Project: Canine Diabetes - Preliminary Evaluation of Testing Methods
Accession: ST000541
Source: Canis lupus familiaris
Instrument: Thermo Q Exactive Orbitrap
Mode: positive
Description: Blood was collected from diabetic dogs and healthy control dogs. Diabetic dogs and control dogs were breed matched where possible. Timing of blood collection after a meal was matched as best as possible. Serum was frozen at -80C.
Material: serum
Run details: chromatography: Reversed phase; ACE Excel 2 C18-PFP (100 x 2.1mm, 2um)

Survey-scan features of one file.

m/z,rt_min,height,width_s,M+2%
282.0100,8.77,1.9e5,4,-
142.5716,8.77,1.7e5,4,-
247.0845,8.77,1.6e5,3,-
188.1278,8.77,1.4e5,4,-
400.2896,8.77,1.4e5,8,-
101.0961,8.77,1.3e5,4,-
153.0908,8.77,1.3e5,12,-
120.0807,8.77,1.3e5,3,-
323.0362,8.77,1.1e5,4,-
145.1220,8.77,8.3e4,5,-
150.0558,8.77,8.1e4,5,-
139.0177,8.78,7.5e5,278,-
154.9899,8.78,4.6e5,277,-
194.1747,8.78,2.7e5,4,-
316.2110,8.78,2.2e5,3,-
166.0860,8.78,1.9e5,4,-
217.1328,8.78,9.3e4,4,-
155.5045,8.79,9.3e4,105,-
79.0178,8.81,3.0e5,7,-
73.5316,8.81,1.4e5,7,-
140.0543,8.82,1.3e5,16,-
329.1562,8.83,2.8e5,4,-
183.1012,8.83,1.4e5,4,-
313.1616,8.83,1.4e5,4,-
95.0438,8.84,2.2e5,8,-
90.5031,8.84,1.1e5,24,-
444.3159,8.84,1.1e5,8,-
197.1150,8.84,1.0e5,5,-
202.1434,8.86,2.1e5,3,-
174.0488,8.86,2.1e5,3,-
227.0908,8.86,2.0e5,3,-
184.1329,8.86,1.7e5,3,-
251.1248,8.86,1.4e5,6,-
211.1322,8.86,8.2e4,6,-
177.0493,8.87,4.1e5,3,-
179.0634,8.87,2.7e5,3,-
156.5362,8.87,2.7e5,3,-
130.0649,8.87,2.5e5,3,-
90.5067,8.87,2.1e5,6,-
341.1562,8.87,1.4e5,6,-
245.1377,8.88,2.6e5,3,-
376.1416,8.88,1.5e5,3,-
171.5645,8.88,1.4e5,3,-
137.0595,8.88,9.8e4,4,-
238.1067,8.90,1.8e5,3,-
217.1065,8.91,5.2e5,4,-
234.1330,8.91,1.6e5,4,-
169.0569,8.91,1.2e5,4,-
271.1145,8.92,4.8e5,3,-
77.9985,8.92,1.4e5,8,-
201.0955,8.92,1.1e5,3,-
345.2264,8.92,8.3e4,2,-
102.0609,8.94,3.0e5,71,-
253.1768,8.94,2.3e5,3,-
348.2373,8.94,1.3e5,3,-
73.5316,8.94,1.3e5,4,-
195.1739,8.94,9.0e4,3,-
488.3421,8.94,8.1e4,7,-
285.1302,8.95,3.8e5,3,-
79.0178,8.95,3.2e5,5,-
280.1748,8.95,3.1e5,3,-
309.2263,8.95,3.1e5,6,-
331.2082,8.95,2.8e5,5,-
263.1484,8.95,2.1e5,3,-
83.5168,8.95,1.9e5,4,-
90.5067,8.95,1.8e5,5,-
326.2526,8.95,1.3e5,5,-
88.5090,8.95,9.9e4,14,-
129.1272,8.96,2.5e5,5,-
186.0184,8.96,1.8e5,140,-
101.9250,8.96,8.1e4,5,-
153.0543,8.98,4.4e5,7,-
260.1850,8.98,1.4e5,3,-
255.9433,8.98,9.5e4,139,-
82.0221,8.99,6.0e5,36,-
95.0438,8.99,2.2e5,4,-
141.0907,8.99,1.7e5,69,-
111.5367,9.00,4.8e5,224,-
363.2368,9.00,2.7e5,5,-
201.0955,9.00,9.9e4,5,-
221.6087,9.01,3.6e5,5,-
73.5316,9.01,1.3e5,5,-
385.2191,9.01,8.9e4,5,-
207.1587,9.03,5.5e5,4,-
224.1850,9.03,3.2e5,3,-
229.1407,9.03,3.0e5,4,-
329.1563,9.04,2.4e5,3,-
272.1849,9.04,1.3e5,3,-
345.2263,9.05,3.5e5,5,-
380.2635,9.05,2.0e5,5,-
91.5045,9.05,7.9e4,19,-
327.2158,9.05,7.5e4,5,-
102.5323,9.07,6.1e5,299,-
133.0884,9.07,1.9e5,4,-
130.0651,9.07,1.0e5,4,-
134.0962,9.07,8.4e4,3,-
177.1270,9.07,8.3e4,4,-
73.5316,9.08,1.4e5,3,-
279.1575,9.08,1.1e5,5,-
218.1382,9.08,7.9e4,4,-
